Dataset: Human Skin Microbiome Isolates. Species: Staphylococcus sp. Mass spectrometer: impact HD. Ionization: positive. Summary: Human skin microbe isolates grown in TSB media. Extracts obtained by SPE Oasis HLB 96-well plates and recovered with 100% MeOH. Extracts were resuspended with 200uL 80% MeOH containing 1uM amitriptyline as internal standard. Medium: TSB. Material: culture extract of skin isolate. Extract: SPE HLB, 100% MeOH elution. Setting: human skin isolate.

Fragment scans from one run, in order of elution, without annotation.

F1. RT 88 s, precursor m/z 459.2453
129.0759 | 100
189.0673 | 32
227.1221 | 27
240.1194 | 25
171.0543 | 25
155.0581 | 24
86.0643 | 23
84.0482 | 21
244.1145 | 20
459.2445 | 19
132.0765 | 19
197.1104 | 18
243.1183 | 17
127.0600 | 17
120.0530 | 17
186.1035 | 16
70.0303 | 15
357.2034 | 13
86.0279 | 13
183.1283 | 12
115.0588 | 11
217.0644 | 11
247.1268 | 10
456.2492 | 10
141.0775 | 10
245.0623 | 9
143.0576 | 9
169.0756 | 9
130.0793 | 8
226.1022 | 8
147.0526 | 8
315.1567 | 8
173.0721 | 8
258.1293 | 7
457.2453 | 7
268.1158 | 7

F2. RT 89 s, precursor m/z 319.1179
211.0683 | 100
182.0630 | 37
319.1175 | 20
241.0814 | 18
301.1065 | 15
212.0717 | 15
195.0720 | 11
247.0713 | 9
183.0685 | 8
265.0824 | 8
209.0526 | 7
223.0691 | 7
181.0549 | 6
198.0596 | 5
197.0516 | 5
237.0865 | 4
283.0938 | 3
302.1096 | 2
129.0759 | 2
253.0815 | 2
242.0839 | 2
120.0532 | 2
206.0654 | 2
210.0580 | 2
84.0481 | 2
196.0754 | 2
235.0708 | 2
169.0545 | 2
213.0743 | 2
207.0735 | 1
209.0869 | 1
248.0738 | 1
224.0750 | 1
110.0422 | 1
225.0836 | 1
219.0740 | 1

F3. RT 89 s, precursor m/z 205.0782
120.0533 | 100
103.0245 | 36
91.0228 | 25
132.0547 | 22
114.0140 | 14
130.0394 | 13
131.0232 | 8
117.0290 | 6
105.0404 | 5
115.0258 | 5
121.0567 | 4
118.0367 | 3
178.0399 | 3
148.0514 | 3
131.0450 | 2
146.0354 | 2
93.0386 | 2
160.0527 | 2
142.0398 | 2
205.0771 | 1
104.0282 | 1
92.0258 | 1
106.0365 | 1
177.0807 | 1
113.0055 | 1
133.0587 | 1

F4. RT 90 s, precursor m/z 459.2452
129.0757 | 100
171.0551 | 24
189.0672 | 23
155.0576 | 21
197.1093 | 21
84.0482 | 20
243.1176 | 18
227.1219 | 18
240.1190 | 18
186.1032 | 17
132.0756 | 16
70.0304 | 16
459.2448 | 15
86.0641 | 15
244.1150 | 15
120.0532 | 15
127.0597 | 14
315.1552 | 12
115.0586 | 12
357.2053 | 11
456.2482 | 11
183.1287 | 10
173.0708 | 10
245.0628 | 10
217.0652 | 9
86.0274 | 9
169.0739 | 9
258.1297 | 9
143.0565 | 9
457.2411 | 8
141.0777 | 8
297.1438 | 8
130.0793 | 8
147.0514 | 7
286.1606 | 7
286.1320 | 7

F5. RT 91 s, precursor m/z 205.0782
120.0532 | 100
103.0243 | 31
91.0227 | 22
132.0545 | 21
114.0141 | 19
130.0381 | 11
131.0232 | 8
105.0408 | 7
117.0292 | 6
121.0565 | 5
115.0260 | 4
93.0389 | 3
160.0525 | 3
131.0463 | 3
148.0511 | 3
104.0287 | 3
118.0350 | 2
178.0410 | 2
146.0370 | 2
92.0250 | 1
177.0805 | 1
113.0065 | 1
144.0543 | 1
105.0147 | 1

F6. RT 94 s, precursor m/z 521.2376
261.1091 | 100
262.1124 | 20
136.0503 | 16
155.0584 | 7
233.1120 | 7
197.1094 | 6
107.0199 | 4
70.0299 | 3
238.1023 | 3
420.2550 | 2
263.1151 | 2
210.1061 | 2
495.2880 | 2
147.0204 | 2
154.0503 | 2
153.0792 | 2
519.2496 | 2
171.0543 | 2
137.0534 | 1
129.0758 | 1
120.0527 | 1
448.2498 | 1
183.1281 | 1
264.1181 | 1
234.1153 | 1
127.0596 | 1
96.0500 | 1
189.0670 | 1

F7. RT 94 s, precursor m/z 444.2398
244.1132 | 100
147.0522 | 49
173.1068 | 33
70.0301 | 21
263.0912 | 19
130.0234 | 17
227.0860 | 14
129.0758 | 13
245.1130 | 13
86.0641 | 12
261.1096 | 11
199.0889 | 10
166.0316 | 9
144.0567 | 8
155.0575 | 8
115.0583 | 6
174.1101 | 6
197.1095 | 5
183.1285 | 5
84.0490 | 5
127.0600 | 5
143.0927 | 4
141.0780 | 4
169.1107 | 4
183.0548 | 4
226.1024 | 4
201.1036 | 4
171.0551 | 4
136.0509 | 4
215.1188 | 3
148.0549 | 3
217.0802 | 3
143.0572 | 3
110.0417 | 3
84.0116 | 3
217.0982 | 3

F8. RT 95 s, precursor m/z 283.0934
115.0588 | 100
86.0636 | 80
143.0933 | 75
183.0349 | 52
70.0309 | 48
110.0424 | 46
84.0479 | 40
129.0764 | 28
120.0547 | 20
127.0598 | 17
136.0516 | 16
97.0437 | 16
116.0437 | 11
269.0451 | 11
83.0282 | 10
125.0442 | 10
192.0668 | 10
283.0960 | 9
84.0114 | 9
172.0631 | 9
157.0531 | 8
130.0406 | 8
91.0242 | 8
72.0465 | 7
141.0737 | 7
123.0260 | 7
82.0312 | 7
108.0150 | 7
145.0514 | 7
122.0434 | 7
137.0489 | 7
185.0819 | 6
115.9888 | 6
219.1374 | 6
155.0567 | 6
219.0908 | 6

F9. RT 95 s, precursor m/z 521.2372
261.1090 | 100
262.1123 | 19
136.0501 | 15
155.0579 | 9
197.1092 | 7
233.1120 | 7
107.0199 | 5
238.1028 | 4
70.0304 | 4
210.1053 | 3
420.2548 | 3
495.2915 | 2
153.0791 | 2
263.1155 | 2
120.0536 | 2
171.0548 | 2
154.0507 | 2
448.2500 | 2
129.0764 | 2
96.0504 | 2
137.0537 | 2
183.1295 | 2
127.0597 | 2
147.0197 | 2
519.2485 | 2
264.1167 | 1
392.2600 | 1
143.0568 | 1
189.0666 | 1
234.1170 | 1
494.3055 | 1

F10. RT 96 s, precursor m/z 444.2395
244.1139 | 100
147.0522 | 61
173.1070 | 34
70.0301 | 21
130.0239 | 20
263.0923 | 16
245.1115 | 15
129.0760 | 14
86.0644 | 13
227.0858 | 13
261.1085 | 10
155.0577 | 10
166.0311 | 9
199.0879 | 8
115.0587 | 7
127.0600 | 7
197.1085 | 6
226.1023 | 5
174.1089 | 5
84.0492 | 5
120.0533 | 4
148.0552 | 4
141.0773 | 4
136.0488 | 4
143.0564 | 4
201.1035 | 4
144.0554 | 4
198.1051 | 4
169.1118 | 4
171.0571 | 4
116.0420 | 4
143.0939 | 4
183.1279 | 4
110.0423 | 3
231.0809 | 3
86.0287 | 3

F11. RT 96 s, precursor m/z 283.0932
115.0585 | 100
86.0643 | 79
143.0937 | 79
110.0430 | 43
183.0361 | 32
70.0301 | 29
129.0763 | 23
84.0487 | 21
120.0549 | 20
283.0965 | 15
127.0584 | 14
116.0446 | 11
119.0227 | 11
192.0680 | 10
140.0288 | 10
130.0377 | 9
156.0527 | 9
136.0497 | 9
84.0117 | 8
155.0580 | 8
155.0366 | 8
145.0495 | 8
269.0458 | 8
157.0527 | 8
97.0461 | 7
219.0939 | 7
113.0418 | 7
151.0596 | 7
175.0978 | 7
115.9893 | 6
137.0470 | 6
130.0617 | 6
151.0994 | 5
199.0732 | 5
181.1094 | 5
218.0634 | 5

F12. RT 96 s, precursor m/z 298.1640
197.0513 | 100
167.1322 | 41
171.0695 | 37
159.0688 | 36
98.0657 | 36
70.0305 | 29
86.0643 | 28
129.0752 | 25
120.0523 | 18
169.0546 | 18
198.0565 | 18
84.0484 | 15
195.1293 | 14
136.0493 | 12
110.0431 | 11
187.0676 | 8
256.0924 | 7
158.0637 | 7
205.0790 | 7
156.1147 | 7
175.0969 | 7
201.1048 | 7
298.1619 | 6
273.1240 | 6
112.0576 | 6
186.0839 | 5
100.0462 | 5
121.0563 | 5
130.0373 | 5
177.0805 | 5
223.1292 | 4
141.0800 | 4
189.0563 | 4
185.0504 | 4
103.0247 | 4
199.0641 | 4

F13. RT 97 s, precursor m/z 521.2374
261.1091 | 100
262.1125 | 20
136.0501 | 14
155.0581 | 9
238.1030 | 8
233.1126 | 6
420.2547 | 6
210.1060 | 6
197.1089 | 5
495.2892 | 5
120.0532 | 5
153.0790 | 4
70.0303 | 4
107.0202 | 4
448.2510 | 3
96.0502 | 3
183.1283 | 3
263.1159 | 2
494.3053 | 2
171.0540 | 2
129.0763 | 2
392.2582 | 2
519.2501 | 2
189.0669 | 2
286.1622 | 2
86.0279 | 2
215.1004 | 1
154.0503 | 1
211.1259 | 1
335.1611 | 1
137.0535 | 1
496.2923 | 1
421.2584 | 1
220.0892 | 1
264.1188 | 1
143.0569 | 1

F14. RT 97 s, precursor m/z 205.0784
120.0533 | 100
103.0247 | 32
91.0226 | 22
132.0549 | 21
114.0143 | 14
130.0383 | 14
131.0240 | 10
117.0293 | 8
105.0398 | 5
115.0246 | 4
121.0574 | 4
118.0369 | 4
160.0519 | 3
93.0372 | 3
144.0542 | 2
146.0368 | 2
148.0499 | 2
104.0257 | 2
178.0382 | 2
143.0478 | 2
177.0816 | 2
205.0777 | 2
132.0188 | 2
84.0485 | 2
119.0426 | 1
85.0079 | 1
92.0254 | 1
159.0697 | 1
113.0044 | 1
142.0386 | 1

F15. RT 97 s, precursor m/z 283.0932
115.0587 | 100
86.0639 | 82
143.0926 | 71
110.0428 | 63
120.0534 | 53
183.0367 | 49
84.0489 | 36
70.0304 | 26
129.0748 | 22
269.0406 | 17
84.0114 | 16
283.0921 | 16
155.0603 | 11
142.0982 | 11
143.0566 | 10
145.0515 | 10
127.0606 | 10
102.0264 | 10
238.1371 | 10
195.0937 | 10
116.0414 | 9
156.0513 | 9
175.0978 | 9
158.0704 | 9
135.0684 | 9
83.0265 | 9
125.0438 | 8
138.0117 | 8
166.0343 | 8
136.0499 | 8
149.0503 | 8
172.0667 | 8
140.0270 | 8
130.0599 | 8
137.0447 | 7
183.1284 | 7

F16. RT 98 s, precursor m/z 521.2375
261.1091 | 100
262.1122 | 21
136.0504 | 12
238.1026 | 10
155.0583 | 7
420.2548 | 7
233.1119 | 7
210.1058 | 6
495.2889 | 6
120.0532 | 6
153.0789 | 5
96.0503 | 4
70.0302 | 4
448.2489 | 3
183.1288 | 3
107.0196 | 3
215.1001 | 2
197.1097 | 2
286.1641 | 2
86.0279 | 2
392.2590 | 2
263.1161 | 2
129.0765 | 2
335.1609 | 2
125.0809 | 2
519.2495 | 1
496.2921 | 1
494.3051 | 1
421.2570 | 1
170.0459 | 1
137.0536 | 1
154.0499 | 1
127.0600 | 1
171.0544 | 1
220.0902 | 1
147.0195 | 1

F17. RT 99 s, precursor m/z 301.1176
197.0516 | 100
171.0701 | 34
159.0683 | 34
169.0538 | 21
198.0559 | 13
187.0663 | 9
273.1209 | 8
256.0931 | 6
158.0618 | 6
186.0818 | 6
70.0300 | 5
199.0657 | 5
129.0761 | 5
170.0585 | 5
172.0732 | 5
183.0712 | 4
84.0480 | 4
301.1171 | 4
160.0709 | 4
226.0794 | 3
86.0643 | 3
136.0502 | 3
110.0422 | 3
175.0974 | 3
244.1502 | 2
284.0914 | 2
130.0389 | 2
185.0502 | 2
155.0582 | 2
147.0884 | 2
211.0686 | 2
130.0597 | 2
184.0686 | 2
228.0960 | 2
127.0601 | 2
239.1360 | 2

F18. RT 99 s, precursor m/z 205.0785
120.0532 | 100
103.0241 | 37
132.0544 | 25
91.0227 | 24
114.0149 | 19
130.0390 | 12
131.0231 | 10
118.0368 | 9
117.0299 | 8
121.0567 | 7
105.0405 | 7
93.0385 | 5
146.0364 | 5
148.0505 | 4
144.0543 | 4
115.0241 | 4
104.0276 | 3
143.0482 | 3
160.0549 | 3
131.0474 | 3
177.0815 | 2
159.0701 | 2
142.0405 | 2
170.0390 | 2
113.0062 | 1
205.0772 | 1
79.0215 | 1
95.0199 | 1
81.9971 | 1
85.0079 | 1
132.0216 | 1
105.0158 | 1
116.0251 | 1
84.0486 | 1

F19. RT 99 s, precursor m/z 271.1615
112.0573 | 100
271.1624 | 78
70.0302 | 50
228.1539 | 31
130.9754 | 24
225.1535 | 22
148.9871 | 19
254.1344 | 19
84.0484 | 16
208.1262 | 16
158.0704 | 15
127.0599 | 13
167.0007 | 12
86.0640 | 11
174.0908 | 11
130.0388 | 10
176.9866 | 10
110.0410 | 8
128.0800 | 8
113.0603 | 8
175.0959 | 8
166.1016 | 8
197.0536 | 7
103.0247 | 7
159.0673 | 7
212.1124 | 7
97.0469 | 7
182.1435 | 7
72.0471 | 6
140.0577 | 6
156.0546 | 6
183.1283 | 6
155.0579 | 6
98.0291 | 6
169.0526 | 6
120.0537 | 5

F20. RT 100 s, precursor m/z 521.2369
261.1091 | 100
262.1125 | 20
136.0503 | 13
155.0581 | 7
238.1028 | 6
233.1124 | 6
495.2892 | 5
420.2545 | 5
210.1057 | 5
153.0789 | 3
107.0200 | 3
120.0535 | 3
70.0302 | 3
96.0498 | 2
183.1290 | 2
448.2506 | 2
263.1163 | 2
286.1634 | 2
154.0502 | 2
137.0538 | 2
147.0200 | 1
129.0759 | 1
392.2590 | 1
86.0274 | 1
215.1007 | 1

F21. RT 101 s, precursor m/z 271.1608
112.0571 | 100
271.1627 | 76
70.0300 | 44
228.1544 | 30
130.9754 | 28
130.0392 | 27
148.9880 | 23
225.1531 | 19
254.1358 | 16
197.0520 | 15
158.0681 | 15
86.0644 | 14
208.1256 | 14
84.0485 | 11
128.0802 | 11
167.0014 | 10
176.9863 | 9
127.0604 | 9
129.0771 | 9
110.0429 | 8
174.0928 | 8
159.0672 | 8
175.0962 | 7
182.1443 | 7
120.0539 | 6
169.0542 | 6
98.0287 | 5
171.0707 | 5
155.0579 | 5
212.1094 | 5
95.0278 | 4
183.1305 | 4
103.0250 | 4
118.0228 | 4
255.1384 | 4
140.0554 | 4

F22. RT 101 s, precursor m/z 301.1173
197.0517 | 100
171.0696 | 39
159.0686 | 33
169.0541 | 24
130.0389 | 23
198.0564 | 16
187.0673 | 10
129.0754 | 9
70.0303 | 9
186.0820 | 7
273.1200 | 7
256.0940 | 7
84.0485 | 7
86.0644 | 6
155.0581 | 6
158.0608 | 6
301.1170 | 5
136.0503 | 5
170.0593 | 5
172.0734 | 5
170.0381 | 5
244.1508 | 4
127.0603 | 4
199.0653 | 4
147.0885 | 4
160.0718 | 4
110.0415 | 3
156.1153 | 3
72.0461 | 3
184.0671 | 3
175.0970 | 3
183.0712 | 3
215.0626 | 2
284.0898 | 2
199.0887 | 2
211.0690 | 2

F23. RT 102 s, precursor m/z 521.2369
261.1091 | 100
262.1122 | 19
136.0503 | 15
155.0582 | 6
233.1122 | 5
107.0200 | 3
238.1029 | 3
70.0303 | 3
495.2895 | 2
210.1057 | 2
420.2547 | 2
263.1152 | 2
137.0536 | 2
153.0788 | 1
154.0504 | 1
147.0199 | 1
183.1287 | 1
448.2502 | 1
96.0501 | 1

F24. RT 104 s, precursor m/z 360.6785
110.0425 | 100
129.0762 | 94
116.0427 | 77
70.0299 | 33
169.1115 | 30
84.0487 | 27
86.0643 | 26
226.1028 | 24
176.0977 | 20
155.0585 | 18
215.0641 | 17
289.1448 | 17
156.0536 | 17
197.1087 | 16
188.0516 | 16
337.1410 | 16
251.1372 | 14
166.0399 | 14
181.0402 | 14
130.0789 | 13
235.1031 | 12
333.0406 | 12
244.1153 | 12
120.0529 | 11
207.1313 | 11
84.0117 | 11
115.0594 | 11
355.1541 | 10
285.1525 | 10
136.0500 | 9
183.1285 | 9
261.1079 | 9
187.0885 | 9
234.1090 | 9
223.1350 | 9
158.0732 | 8

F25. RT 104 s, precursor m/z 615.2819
247.0963 | 100
615.2822 | 26
129.0762 | 26
369.1680 | 20
240.1186 | 19
248.0991 | 14
351.1580 | 14
155.0582 | 11
150.0347 | 10
286.1263 | 10
70.0301 | 9
222.1060 | 9
189.0669 | 8
261.1096 | 8
209.0742 | 8
183.1287 | 7
171.0542 | 7
370.1701 | 7
181.0771 | 7
84.0481 | 7
127.0599 | 6
197.1092 | 6
613.3132 | 6
466.2259 | 5
110.0425 | 5
195.0934 | 5
352.1575 | 5
358.1337 | 5
249.0931 | 5
205.0795 | 4
323.1612 | 4
612.2950 | 4
268.1171 | 4
120.0530 | 4
115.0587 | 4
376.1459 | 3

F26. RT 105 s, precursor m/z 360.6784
110.0425 | 100
129.0758 | 88
116.0428 | 69
70.0303 | 36
197.1091 | 32
188.0502 | 29
176.0969 | 26
226.1018 | 24
169.1116 | 22
84.0479 | 21
86.0648 | 19
156.0527 | 17
251.1343 | 15
187.0884 | 15
235.1027 | 14
120.0540 | 14
333.0428 | 13
155.0582 | 13
181.0407 | 13
215.0647 | 12
337.1423 | 12
166.0384 | 11
84.0118 | 11
223.1364 | 10
244.1122 | 10
143.0927 | 10
289.1472 | 10
115.0580 | 9
159.0681 | 9
358.1788 | 8
211.0931 | 8
253.1130 | 8
360.6800 | 8
227.0849 | 8
261.1118 | 8
227.0475 | 8

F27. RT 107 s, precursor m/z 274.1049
130.0388 | 100
120.0530 | 12
131.0427 | 11
170.0389 | 3
103.0243 | 3
159.0684 | 2
84.0118 | 2
186.0702 | 2
231.0968 | 1
70.0300 | 1
110.0422 | 1
84.0469 | 1
215.0647 | 1

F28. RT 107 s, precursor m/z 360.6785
110.0427 | 100
129.0763 | 79
116.0426 | 51
197.1096 | 49
70.0302 | 31
226.1012 | 24
84.0489 | 21
176.0971 | 20
156.0545 | 19
188.0505 | 17
169.1117 | 17
155.0581 | 17
251.1343 | 16
86.0640 | 15
289.1458 | 14
337.1406 | 13
115.0583 | 13
355.1555 | 12
207.1309 | 12
130.9760 | 12
235.1040 | 12
215.0634 | 12
127.0595 | 12
148.9887 | 11
244.1130 | 11
181.0403 | 11
198.1095 | 11
187.0880 | 10
253.1142 | 10
120.0533 | 10
84.0126 | 9
245.1154 | 9
333.0432 | 8
345.1266 | 8
141.0768 | 8
358.1781 | 8

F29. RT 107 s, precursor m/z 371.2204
129.0759 | 100
197.1087 | 61
169.1115 | 32
132.0757 | 26
86.0643 | 25
84.0482 | 22
130.9752 | 19
173.0701 | 17
240.1187 | 16
148.9878 | 15
176.9855 | 11
70.0299 | 10
116.0428 | 9
198.1127 | 8
175.0867 | 8
130.0793 | 7
258.1307 | 6
166.9999 | 6
171.0544 | 5
222.1067 | 5
371.2203 | 5
127.0601 | 5
194.9987 | 4
84.0117 | 4
155.0583 | 4
223.0891 | 4
143.0570 | 4
130.0239 | 4
139.0616 | 4
195.0946 | 4
110.0424 | 3
157.0755 | 3
115.0591 | 3
133.0780 | 3
120.0529 | 3
197.1437 | 2

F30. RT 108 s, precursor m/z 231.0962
158.0733 | 100
143.0484 | 51
168.0586 | 32
130.0390 | 19
154.0415 | 13
146.0355 | 12
156.0576 | 12
144.0549 | 12
157.0656 | 11
159.0762 | 9
118.0375 | 7
167.0509 | 6
169.0642 | 6
188.0503 | 4
142.0412 | 3
117.0306 | 3
170.0731 | 3
196.0571 | 3
214.0687 | 3
172.0539 | 2
155.0475 | 2
115.0261 | 2
131.0437 | 2
141.0451 | 2
129.0439 | 2
170.0390 | 2
132.0544 | 1
213.0489 | 1
73.9896 | 1
